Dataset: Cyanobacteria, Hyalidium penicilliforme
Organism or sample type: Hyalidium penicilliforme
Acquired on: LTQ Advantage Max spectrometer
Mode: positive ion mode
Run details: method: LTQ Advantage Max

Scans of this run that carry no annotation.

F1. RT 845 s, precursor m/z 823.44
**major (above 15% of base peak)** 750.42 764.39 691.38 751.39 749.59 705.36 765.41 790.49 582.25 690.55 692.33 550.29
**minor (below 15%)** 562.39 700.41 716.39 763.23 752.37 707.38

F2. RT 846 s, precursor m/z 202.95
**major (above 15% of base peak)** 185.02 199.02 174.78 161.18 195.84 106.93 132.86 183.02 186.79 194.06 202.82 169.57 130.91 121.02 160.50 124.94 159.39 144.82

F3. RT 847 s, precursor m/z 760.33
**major (above 15% of base peak)** 534.13 728.41 363.12
**minor (below 15%)** 696.09 633.33 727.52 741.59 502.27

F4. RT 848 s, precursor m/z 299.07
**major (above 15% of base peak)** 281.23 263.09 225.00 170.85 270.98 267.17 221.09
**minor (below 15%)** 257.17 197.08 239.24 217.18 207.17 199.32 198.56 229.39 144.48 185.11 145.09

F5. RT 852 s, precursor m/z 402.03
**major (above 15% of base peak)** 369.32 385.09 385.79 169.94 187.88 240.97 190.00 189.06 204.89 171.07 392.33
**minor (below 15%)** 207.01 368.49 206.09 241.95 137.89 384.41 370.16

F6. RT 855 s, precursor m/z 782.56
**major (above 15% of base peak)** 724.42 665.36 725.46 666.40
**minor (below 15%)** 556.26 524.26 750.42 723.50 765.41 681.48 525.41 557.45 739.42 683.48 709.61 682.65 751.53 469.35

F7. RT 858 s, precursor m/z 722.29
**major (above 15% of base peak)** 593.15 703.26
**minor (below 15%)** 704.27

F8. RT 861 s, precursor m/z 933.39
**major (above 15% of base peak)** 804.28 915.23 559.07 758.26 786.15 889.18 805.34 639.21 529.13 742.25 916.25 611.16 787.19 890.37 759.35
**minor (below 15%)** 871.20 430.10 560.09

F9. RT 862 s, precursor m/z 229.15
**major (above 15% of base peak)** 107.91 150.95 211.01 172.87 154.87 145.00 201.94
**minor (below 15%)** 186.88 185.95 158.82 135.05 215.97 181.95 197.14 108.92 150.16 129.94 211.78

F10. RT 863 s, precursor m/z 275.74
**major (above 15% of base peak)** 257.17 239.91 258.17 173.00 238.97 237.98 243.97 229.08 267.33
**minor (below 15%)** 234.66 246.21 189.99 201.11 157.08 191.21 197.35 171.98 230.44

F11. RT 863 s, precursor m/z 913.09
**major (above 15% of base peak)** 747.13 894.09 746.48 618.10 617.04 850.21 729.19
**minor (below 15%)** 600.06 764.94 590.15 876.06 858.00 599.13 589.10 711.10 728.05 839.96 849.23

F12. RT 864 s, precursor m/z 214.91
**major (above 15% of base peak)** 158.76 187.18 157.89 197.01
**minor (below 15%)** 211.79 132.75 206.06 124.92 140.91 145.05 142.93 192.03 137.04 182.84 168.87 121.02 141.93 173.16

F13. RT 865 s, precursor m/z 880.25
**major (above 15% of base peak)** 848.26 654.07 314.12
**minor (below 15%)** 483.08 753.27

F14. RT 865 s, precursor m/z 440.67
**major (above 15% of base peak)** 424.74 341.58 170.01 431.54 327.54
**minor (below 15%)** 226.90 138.04 314.07 415.54 357.43 343.64 408.58 397.71 328.20 366.65 422.03 398.34

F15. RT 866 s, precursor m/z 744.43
**major (above 15% of base peak)** 569.29 570.33 537.25 552.10
**minor (below 15%)** 653.09 479.24 553.10 538.38 654.18 551.37 396.19 597.33

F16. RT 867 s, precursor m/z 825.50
**major (above 15% of base peak)** 752.40 822.44 693.41 750.52 691.37 562.44 692.47 751.43 753.45 561.44 700.42 694.42 749.74 716.39 766.49
**minor (below 15%)** 552.34 792.46 767.38

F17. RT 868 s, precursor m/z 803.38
**major (above 15% of base peak)** 770.29 562.16 561.17 771.30
**minor (below 15%)** 563.12 377.09 376.02 744.31

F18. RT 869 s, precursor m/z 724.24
**major (above 15% of base peak)** 594.20 595.10 593.40

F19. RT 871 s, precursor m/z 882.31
**major (above 15% of base peak)** 849.31 655.13 850.42 654.12
**minor (below 15%)** 314.04 484.04 656.20 315.00 483.00 754.34 745.25 753.70

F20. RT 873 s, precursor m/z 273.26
**major (above 15% of base peak)** 255.08 237.11 213.20 227.12 184.98 171.01
**minor (below 15%)** 145.01 159.02 199.05 211.10 130.97 195.01 209.19 187.04 181.02 157.11 173.03 116.90

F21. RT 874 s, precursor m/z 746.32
**major (above 15% of base peak)** 570.34 571.27 569.52 553.19 538.24 654.13 572.41
**minor (below 15%)** 552.16 554.24 537.33 480.20 539.29 653.30 655.10 479.13 568.59 481.30 551.43

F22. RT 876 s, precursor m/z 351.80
**major (above 15% of base peak)** 278.90 333.28 320.05 334.07 316.47 248.80 227.14 162.07 267.06 315.13 276.91 201.72 318.72 329.00 336.40 282.15
**minor (below 15%)** 214.19 181.02

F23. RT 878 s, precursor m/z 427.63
**major (above 15% of base peak)** 324.38 409.03 410.17
**minor (below 15%)** 311.10 367.25 227.00 399.41 418.95 302.28 301.12 315.29 427.46 377.96 395.83 312.07 167.01 390.06 381.19

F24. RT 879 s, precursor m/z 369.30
**major (above 15% of base peak)** 331.08
**minor (below 15%)** 333.09 311.07 218.95 232.96

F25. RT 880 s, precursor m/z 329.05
**major (above 15% of base peak)** 311.05 273.09 296.61 250.77 291.12 297.23 255.20 293.15
**minor (below 15%)** 174.76 237.27 185.96 275.18 252.75 177.13 306.59 204.77 270.77 268.96

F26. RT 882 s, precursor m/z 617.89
**major (above 15% of base peak)** 600.24 599.19 582.29 317.12 333.84 557.05
**minor (below 15%)** 391.13 581.34 363.07 329.17 481.16 311.20 402.07 451.48 491.42 527.83 500.08 525.37

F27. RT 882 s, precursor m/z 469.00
**major (above 15% of base peak)** 450.32 437.19 438.20 451.06 469.14 433.19 311.54 389.11 217.05 370.93 446.23 412.12 394.34 315.39 297.21 388.21 419.31 362.95

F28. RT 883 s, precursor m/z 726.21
**major (above 15% of base peak)** 596.14 595.27 597.20

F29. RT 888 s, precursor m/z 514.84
**major (above 15% of base peak)** 496.23 482.15 478.20 453.83 423.11 397.78 435.50 379.30 211.13 505.23 288.22 468.08
**minor (below 15%)** 486.96 483.06 400.92 442.16 479.14 468.87

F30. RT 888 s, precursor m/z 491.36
**major (above 15% of base peak)** 391.06 373.10 257.06 357.14
**minor (below 15%)** 473.15 392.18 156.95 375.23 374.14 459.05 474.23 358.21 320.99

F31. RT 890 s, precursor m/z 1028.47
**major (above 15% of base peak)** 559.20 560.23 1009.63 736.17 892.23 1011.07
**minor (below 15%)** 598.88 755.73 872.38 547.44 896.19 884.73 927.23 554.40 860.63 914.56 865.12 552.95

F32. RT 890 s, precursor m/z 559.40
**major (above 15% of base peak)** 270.92
**minor (below 15%)** 538.96 198.90 271.82 228.98 345.10 240.87 541.33 210.92 188.89 252.99

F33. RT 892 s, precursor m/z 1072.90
**major (above 15% of base peak)** 1035.44 1034.39 1036.39 785.12 559.24 1037.57 1022.57
**minor (below 15%)** 845.79 1040.43 1003.55 1054.59 1020.38 1029.40 782.51 1039.58 1004.44 725.26 482.04

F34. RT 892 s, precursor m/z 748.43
**major (above 15% of base peak)** 572.34 571.38 554.35 553.24 573.33 656.09
**minor (below 15%)** 555.34 540.40 655.10 570.50 482.26 539.33 569.53 481.27 657.15 556.34 574.33 688.28

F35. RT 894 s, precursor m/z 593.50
**major (above 15% of base peak)** 575.22 367.04 310.63 576.37 368.01 394.21 490.40 532.62 326.60 579.13 264.97 423.09 457.26 533.25 491.28 557.44 188.03 465.31

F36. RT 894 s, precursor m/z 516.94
**major (above 15% of base peak)** 499.13 498.35 453.24 336.23 484.43 355.18 481.41 280.31 335.21 480.12 403.11 450.36 374.07 362.32 475.39 485.27 354.35 391.65

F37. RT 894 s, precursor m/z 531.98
**major (above 15% of base peak)** 236.11 514.28 499.28 513.19 419.25 363.31 467.36 437.50 501.21 442.19 456.29 486.49 269.30 278.49 263.30 473.48 460.38 457.79

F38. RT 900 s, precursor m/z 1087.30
**major (above 15% of base peak)** 1043.20 1069.20 956.13 1042.16 1068.18 955.05 999.20 1070.22 998.47 912.08 1044.28 974.09 1025.22 957.11
**minor (below 15%)** 703.26 973.08 911.08 734.31

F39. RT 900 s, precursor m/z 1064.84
**major (above 15% of base peak)** 1045.33 1046.15 820.28 1047.29 755.96 839.59 849.91 1044.16 968.00 971.93 1001.48 1017.90 838.17 791.66 1021.41 952.11 1037.77 1031.95

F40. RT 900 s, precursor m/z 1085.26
**major (above 15% of base peak)** 1041.18 1067.17 954.11 997.17 910.11 972.07 1068.15 1042.26 1023.18 703.29 955.15
**minor (below 15%)** 815.14 685.24 732.14 998.30 936.00 1049.34 631.15

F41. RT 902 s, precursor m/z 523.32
**major (above 15% of base peak)** 273.05 241.86 388.67 374.73 491.01 514.14
**minor (below 15%)** 365.82 509.19 437.05 500.19 312.65 505.06 401.00 274.23 242.97 379.78 474.06 298.39

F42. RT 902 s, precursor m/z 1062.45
**major (above 15% of base peak)** 1045.15 754.69 653.22 837.24 962.55 697.15 1044.31 464.34 1017.75 754.08 1018.65 926.10 830.81 835.14 885.49 1030.41 842.71 607.33

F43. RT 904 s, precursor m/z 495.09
**major (above 15% of base peak)** 284.71 302.02 284.09 462.93
**minor (below 15%)** 252.68 270.42 299.99

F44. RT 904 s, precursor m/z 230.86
**major (above 15% of base peak)** 213.10 203.00 184.92 216.20 131.02 142.96 157.28 161.02 171.15 174.98 214.29 144.95
**minor (below 15%)** 128.84 194.27 188.06 124.74 188.84 109.99

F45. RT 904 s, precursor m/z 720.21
**major (above 15% of base peak)** 599.24 581.21 702.02 563.21
**minor (below 15%)** 684.20 339.17

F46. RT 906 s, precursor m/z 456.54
**major (above 15% of base peak)** 456.27 361.85 401.01 438.11 376.27 423.94 386.82 411.61 356.32 264.58 421.16 429.29 440.95 396.06 368.62 439.09 377.71 358.26

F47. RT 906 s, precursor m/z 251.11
**major (above 15% of base peak)** 232.98 204.84 176.94 175.08 200.99 209.12 222.87 163.09 212.85 235.36 237.21 195.13 98.58 236.22 149.05 221.28 186.80
**minor (below 15%)** 247.14

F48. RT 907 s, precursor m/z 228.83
**major (above 15% of base peak)** 107.86 211.17 150.87 176.14 211.95 186.74 210.38 201.26 178.96 172.98 197.04 194.08 130.09 202.11 193.19
**minor (below 15%)** 200.11 87.76 104.78

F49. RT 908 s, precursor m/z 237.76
**major (above 15% of base peak)** 196.19 192.87 154.18 223.53 179.03 201.87 141.90 228.12 167.86 210.20 180.16 131.20 160.74 195.04 99.92 218.39
**minor (below 15%)** 222.14 176.99

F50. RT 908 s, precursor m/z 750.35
**major (above 15% of base peak)** 572.32 639.22 554.28 571.32 656.09 553.43 555.27 573.32 655.30
**minor (below 15%)** 540.30 657.13 539.40 569.46 482.28 574.42 570.66 481.29 654.40

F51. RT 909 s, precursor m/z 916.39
**major (above 15% of base peak)** 768.33 750.39 607.45 769.31
**minor (below 15%)** 751.44 608.53 884.34 789.26 885.35 871.33 736.31

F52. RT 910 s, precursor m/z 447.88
**major (above 15% of base peak)** 348.59 364.54 431.62 328.04 438.65
**minor (below 15%)** 226.95 334.74 169.99 432.23 349.20 137.90 365.31 422.68 439.34

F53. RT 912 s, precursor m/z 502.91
**major (above 15% of base peak)** 273.10 274.05
**minor (below 15%)** 482.08 469.89

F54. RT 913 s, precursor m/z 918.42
**major (above 15% of base peak)** 769.30 751.43 770.30 768.31 608.45
**minor (below 15%)** 607.43 750.56 752.47 885.32 790.39 609.47 872.36 771.38 737.43

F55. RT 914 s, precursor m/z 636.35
**major (above 15% of base peak)** 617.76 561.30 618.93 600.45 533.48 601.33 605.15 560.57 621.47 537.20 325.25 286.95 540.16 604.20 551.97
**minor (below 15%)** 408.54 316.37 475.09

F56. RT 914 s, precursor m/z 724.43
**major (above 15% of base peak)** 524.17 595.18 403.16 696.36 603.30 525.24 706.29 594.58 362.18 662.35
**minor (below 15%)** 707.32 496.08 604.47 680.47 697.27 480.20 404.00 483.20

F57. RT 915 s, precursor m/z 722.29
**major (above 15% of base peak)** 593.23 704.21 703.03 600.36 582.33 664.10 690.17 685.10 584.89 601.24 678.25 660.36 664.96 659.02 663.06 661.31 706.09 683.99

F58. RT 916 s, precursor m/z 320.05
**major (above 15% of base peak)** 119.81 172.91
**minor (below 15%)** 116.87 130.90 102.94

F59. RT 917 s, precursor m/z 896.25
**major (above 15% of base peak)** 669.13 863.37 668.15 498.05 864.35 328.09 497.08
**minor (below 15%)** 329.07 670.26 768.35 862.71 697.25 499.15 769.38

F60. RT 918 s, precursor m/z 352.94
**major (above 15% of base peak)** 337.10 335.23 295.83 343.83 250.45 320.04 297.06 303.10 299.39 211.85 268.28 150.86 158.72 262.65 204.05 334.29 152.99 317.39

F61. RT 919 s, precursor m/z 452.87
**major (above 15% of base peak)** 298.98 434.18 435.29 327.12
**minor (below 15%)** 420.26 436.34 354.45 299.93 183.10 421.56 329.32 409.16 382.06 393.32 325.97 443.49 346.31 333.18

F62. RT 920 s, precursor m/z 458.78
**major (above 15% of base peak)** 384.74 375.64 376.29
**minor (below 15%)** 440.76 188.93 226.68 304.24 331.17 198.72 427.39 361.80 345.50 439.90 351.07 383.09 442.99 322.28 449.78

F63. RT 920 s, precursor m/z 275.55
**major (above 15% of base peak)** 257.09 239.07 104.70 172.90
**minor (below 15%)** 215.05 187.01 240.12 201.02 219.02 183.05 168.89 258.14 229.04 158.98 196.99 213.22 175.06 147.01

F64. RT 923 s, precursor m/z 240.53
**major (above 15% of base peak)** 213.05 211.15 226.17 163.07 191.08 223.39 198.17 222.23 208.17 212.00 195.30 109.02 193.08 156.82 95.23 196.32 108.07 142.08

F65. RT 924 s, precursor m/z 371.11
**major (above 15% of base peak)** 333.16 335.17 339.19
**minor (below 15%)** 218.99 353.19 259.02 361.61 258.37 268.21 278.32 221.14 321.03 270.72 284.28 269.10 343.81 362.29 317.16

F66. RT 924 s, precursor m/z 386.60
**major (above 15% of base peak)** 357.28 369.24 188.09 372.61 327.10
**minor (below 15%)** 370.40 354.14 243.21 314.26 343.27 307.02 193.02 305.81 367.43 378.89 280.02 289.50 285.09

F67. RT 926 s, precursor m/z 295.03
**major (above 15% of base peak)** 276.93 262.87
**minor (below 15%)** 158.78 230.79 195.17 244.89 259.16

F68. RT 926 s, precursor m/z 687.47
**major (above 15% of base peak)** 523.28 524.26 463.04 302.09 544.26
**minor (below 15%)** 315.18 545.19 669.40 464.05 668.30 426.30 543.65 412.14 516.25 401.22 561.53 281.17 453.16

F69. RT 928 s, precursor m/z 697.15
**major (above 15% of base peak)** 553.95 422.97
**minor (below 15%)** 261.93 441.21 505.97 572.01 524.10 649.28 279.93 679.17 669.10 234.03 503.36 440.56

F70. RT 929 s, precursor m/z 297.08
**major (above 15% of base peak)** 278.91 264.93 268.78 286.63
**minor (below 15%)** 264.30 232.81 285.84 246.72 282.63 194.96

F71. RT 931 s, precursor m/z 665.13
**major (above 15% of base peak)** 522.13 423.02 441.00
**minor (below 15%)** 540.19 261.92 647.27 341.08

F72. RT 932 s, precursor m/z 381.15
**major (above 15% of base peak)** 348.92 284.67
**minor (below 15%)** 363.24 301.71 347.15 349.68 283.61 362.63 302.66 345.18 274.14 289.30 150.81 316.95 331.06 261.27 337.37 273.07

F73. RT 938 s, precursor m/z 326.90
**major (above 15% of base peak)** 309.07 250.99 233.06 272.38 256.01 291.36 284.57 308.32 295.33 304.38 227.35 224.49 239.94 298.53 221.14 232.34 252.68 215.06

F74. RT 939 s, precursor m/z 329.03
**major (above 15% of base peak)** 311.03 293.07 252.84 275.02 300.69 250.85 299.89
**minor (below 15%)** 279.30 326.94 238.82 226.98 329.16 320.65 255.25 257.26 173.12 254.21 315.80
